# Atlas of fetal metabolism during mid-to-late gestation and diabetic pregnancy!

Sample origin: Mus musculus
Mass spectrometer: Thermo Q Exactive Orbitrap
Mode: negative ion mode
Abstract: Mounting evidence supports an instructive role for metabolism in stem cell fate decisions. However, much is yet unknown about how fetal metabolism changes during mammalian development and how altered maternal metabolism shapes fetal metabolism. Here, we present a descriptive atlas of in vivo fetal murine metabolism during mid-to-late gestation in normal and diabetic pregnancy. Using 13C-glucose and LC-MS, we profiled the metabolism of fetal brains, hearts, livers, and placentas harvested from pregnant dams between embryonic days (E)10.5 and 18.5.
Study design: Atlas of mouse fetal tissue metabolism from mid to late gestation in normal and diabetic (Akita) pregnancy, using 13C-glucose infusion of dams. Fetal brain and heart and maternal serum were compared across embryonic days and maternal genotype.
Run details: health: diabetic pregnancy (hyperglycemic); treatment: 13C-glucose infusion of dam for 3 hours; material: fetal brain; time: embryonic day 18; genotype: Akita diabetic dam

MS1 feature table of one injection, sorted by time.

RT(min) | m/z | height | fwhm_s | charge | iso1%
7.50 | 113.034 | 1.5e5 | 25 | - | -
7.50 | 365.133 | 1.4e5 | 25 | - | -
7.50 | 121.039 | 1.1e5 | 31 | - | -
7.50 | 331.143 | 1.0e5 | 22 | - | -
7.50 | 83.012 | 9.5e4 | 43 | - | -
7.50 | 167.042 | 9.4e4 | 22 | - | -
7.50 | 88.017 | 7.5e4 | 25 | - | -
7.50 | 130.086 | 6.6e4 | 46 | - | -
7.55 | 129.037 | 1.6e5 | 22 | - | -
7.55 | 378.070 | 1.2e5 | 25 | - | -
7.55 | 302.098 | 7.3e4 | 16 | - | -
7.55 | 413.154 | 6.2e4 | 31 | - | -
7.55 | 157.049 | 5.9e4 | 186 | - | -
7.55 | 123.900 | 5.6e4 | 40 | - | -
7.55 | 321.044 | 5.4e4 | 22 | - | -
7.55 | 417.093 | 4.2e4 | 16 | - | -
7.55 | 128.070 | 3.3e4 | 59 | - | -
7.60 | 382.548 | 1.6e5 | 19 | - | -
7.60 | 188.102 | 1.4e5 | 19 | - | -
7.60 | 471.102 | 1.2e5 | 19 | - | -
7.60 | 411.072 | 9.7e4 | 22 | - | -
7.60 | 254.696 | 8.5e4 | 16 | - | -
7.60 | 221.075 | 7.9e4 | 16 | - | -
7.60 | 220.072 | 7.0e4 | 19 | - | -
7.60 | 196.027 | 5.5e4 | 13 | - | -
7.60 | 321.129 | 5.1e4 | 16 | - | -
7.60 | 163.059 | 4.3e4 | 19 | - | -
7.66 | 482.106 | 1.9e5 | 19 | 1 | 34
7.66 | 375.035 | 1.5e5 | 40 | - | -
7.66 | 218.065 | 1.5e5 | 19 | - | -
7.66 | 766.104 | 1.2e5 | 19 | - | -
7.66 | 393.046 | 1.1e5 | 22 | - | -
7.66 | 253.001 | 1.1e5 | 31 | - | -
7.66 | 481.098 | 1.0e5 | 15 | - | -
7.66 | 468.110 | 1.0e5 | 15 | - | -
7.66 | 464.096 | 6.8e4 | 12 | - | -
7.66 | 219.069 | 6.2e4 | 12 | - | -
7.66 | 129.539 | 5.6e4 | 19 | - | -
7.66 | 384.048 | 4.6e4 | 19 | - | -
7.66 | 465.099 | 3.7e4 | 12 | - | -
7.66 | 276.109 | 3.3e4 | 21 | - | -
7.71 | 324.083 | 1.9e5 | 15 | - | -
7.71 | 613.157 | 1.5e5 | 15 | - | -
7.71 | 323.079 | 1.5e5 | 15 | - | -
7.71 | 209.011 | 1.4e5 | 21 | - | -
7.71 | 272.088 | 1.3e5 | 24 | - | -
7.71 | 593.141 | 1.2e5 | 18 | - | -
7.71 | 339.083 | 1.2e5 | 19 | - | -
7.71 | 328.056 | 1.1e5 | 18 | - | -
7.71 | 444.169 | 1.1e5 | 18 | - | -
7.71 | 263.008 | 1.0e5 | 21 | - | -
7.71 | 147.040 | 7.6e4 | 12 | - | -
7.71 | 153.531 | 6.0e4 | 21 | - | -
7.71 | 76.519 | 5.4e4 | 21 | - | -
7.71 | 595.146 | 5.3e4 | 12 | - | -
7.71 | 135.539 | 3.8e4 | 15 | - | -
7.71 | 143.044 | 3.0e4 | 18 | - | -
7.76 | 288.055 | 1.9e5 | 24 | 1 | 23
7.76 | 307.113 | 1.7e5 | 24 | - | -
7.76 | 168.023 | 1.6e5 | 21 | - | -
7.76 | 264.108 | 1.5e5 | 21 | - | -
7.76 | 191.065 | 1.2e5 | 18 | - | -
7.76 | 339.062 | 1.1e5 | 24 | - | -
7.76 | 614.155 | 9.9e4 | 18 | - | -
7.76 | 148.044 | 9.3e4 | 18 | - | -
7.76 | 325.086 | 9.1e4 | 15 | - | -
7.76 | 328.126 | 8.4e4 | 21 | - | -
7.76 | 353.071 | 7.5e4 | 18 | - | -
7.76 | 225.098 | 6.3e4 | 21 | - | -
7.76 | 305.933 | 6.1e4 | 18 | - | -
7.76 | 130.999 | 5.8e4 | 24 | - | -
7.76 | 306.051 | 5.1e4 | 21 | - | -
7.76 | 295.092 | 4.9e4 | 12 | - | -
7.76 | 265.019 | 4.3e4 | 28 | - | -
7.76 | 152.000 | 3.6e4 | 12 | - | -
7.81 | 340.077 | 1.8e5 | 18 | 1 | 31
7.81 | 146.037 | 1.6e5 | 15 | - | -
7.81 | 313.127 | 1.3e5 | 24 | - | -
7.81 | 99.043 | 8.3e4 | 24 | - | -
7.81 | 475.143 | 7.9e4 | 18 | - | -
7.81 | 192.068 | 7.4e4 | 15 | - | -
7.81 | 271.059 | 6.6e4 | 15 | - | -
7.81 | 306.020 | 6.1e4 | 30 | - | -
7.81 | 204.050 | 5.9e4 | 15 | - | -
7.81 | 418.067 | 5.6e4 | 15 | - | -
7.81 | 140.070 | 5.2e4 | 40 | - | -
7.81 | 322.067 | 5.2e4 | 12 | - | -
7.81 | 151.011 | 4.6e4 | 30 | - | -
7.81 | 292.066 | 4.4e4 | 18 | - | -
7.81 | 429.102 | 4.3e4 | 15 | - | -
7.81 | 208.016 | 4.2e4 | 18 | - | -
7.81 | 236.029 | 3.6e4 | 15 | - | -
7.81 | 140.010 | 3.6e4 | 15 | - | -
7.81 | 144.065 | 3.4e4 | 18 | - | -
7.86 | 146.026 | 2.0e5 | 21 | - | -
7.86 | 147.041 | 1.9e5 | 18 | - | -
7.86 | 95.960 | 1.8e5 | 15 | - | -
7.86 | 148.045 | 1.7e5 | 18 | - | -
7.86 | 168.026 | 1.4e5 | 24 | - | -
7.86 | 469.123 | 1.4e5 | 18 | 1 | 41
